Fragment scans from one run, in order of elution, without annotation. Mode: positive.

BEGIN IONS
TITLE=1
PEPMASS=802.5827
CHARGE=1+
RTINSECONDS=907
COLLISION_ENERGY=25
184.0729 100
185.0765 6
475.3070 15
500.3376 82
518.3491 12
560.3958 4
672.6262 14
738.5671 12
756.5771 49
END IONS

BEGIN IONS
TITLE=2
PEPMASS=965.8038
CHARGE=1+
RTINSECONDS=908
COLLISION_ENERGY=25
86.0968 5
184.0730 100
END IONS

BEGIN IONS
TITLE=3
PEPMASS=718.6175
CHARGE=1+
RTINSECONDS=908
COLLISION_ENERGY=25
184.0730 100
264.2677 5
577.5170 9
700.6075 7
718.6175 87
END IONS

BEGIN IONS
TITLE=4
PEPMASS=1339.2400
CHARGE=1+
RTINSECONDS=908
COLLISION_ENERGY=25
145.8982 6
158.1345 6
301.8573 6
432.3510 22
433.3529 11
450.3597 57
451.3637 21
472.6882 6
552.9611 6
601.8672 6
611.4452 8
672.6240 23
673.6298 14
688.5976 100
689.6026 87
801.4653 6
825.7434 17
826.7542 36
929.0521 7
1057.9357 11
1156.7949 6
END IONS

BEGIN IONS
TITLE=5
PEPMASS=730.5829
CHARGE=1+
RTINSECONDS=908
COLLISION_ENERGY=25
80.9482 33
184.0731 36
339.2887 10
672.6255 100
END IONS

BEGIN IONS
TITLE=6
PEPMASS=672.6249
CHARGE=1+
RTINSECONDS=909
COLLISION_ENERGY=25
672.6245 100
END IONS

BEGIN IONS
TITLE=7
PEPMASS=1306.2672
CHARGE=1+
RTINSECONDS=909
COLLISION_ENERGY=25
656.6371 67
672.6257 100
END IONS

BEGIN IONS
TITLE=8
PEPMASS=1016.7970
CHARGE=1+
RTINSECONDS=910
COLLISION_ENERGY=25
184.0728 34
278.2837 7
282.2786 98
292.2992 36
296.2956 6
306.3154 21
308.2943 35
310.3097 100
656.6731 7
674.6785 26
998.7903 7
END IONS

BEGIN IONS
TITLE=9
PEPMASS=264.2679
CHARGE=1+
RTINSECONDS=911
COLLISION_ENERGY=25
82.0657 1
264.2680 100
END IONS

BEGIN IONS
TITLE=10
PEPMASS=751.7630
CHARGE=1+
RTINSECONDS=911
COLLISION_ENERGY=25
102.1279 100
END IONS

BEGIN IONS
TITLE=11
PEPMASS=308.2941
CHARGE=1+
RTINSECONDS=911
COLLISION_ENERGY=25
81.0701 1
90.9769 1
290.1794 1
290.2117 1
291.1952 1
308.2940 100
END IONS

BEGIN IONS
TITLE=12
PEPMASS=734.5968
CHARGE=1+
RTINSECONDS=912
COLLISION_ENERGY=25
184.0729 100
185.0768 7
432.3502 40
450.3609 85
473.3774 6
492.4072 7
END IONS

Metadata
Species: Homo sapiens
Mass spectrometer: ABI Sciex 6600 TripleTOF
Sample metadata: strain: PLC/PRF/5 (PLC) hepatocellular carcinoma cell line; material: Cultured cells; genotype: circLARP2 knockout; chromatography: HILIC; ACQUITY UPLC BEH Amide (100 x 2.1mm,1.7um)
Title: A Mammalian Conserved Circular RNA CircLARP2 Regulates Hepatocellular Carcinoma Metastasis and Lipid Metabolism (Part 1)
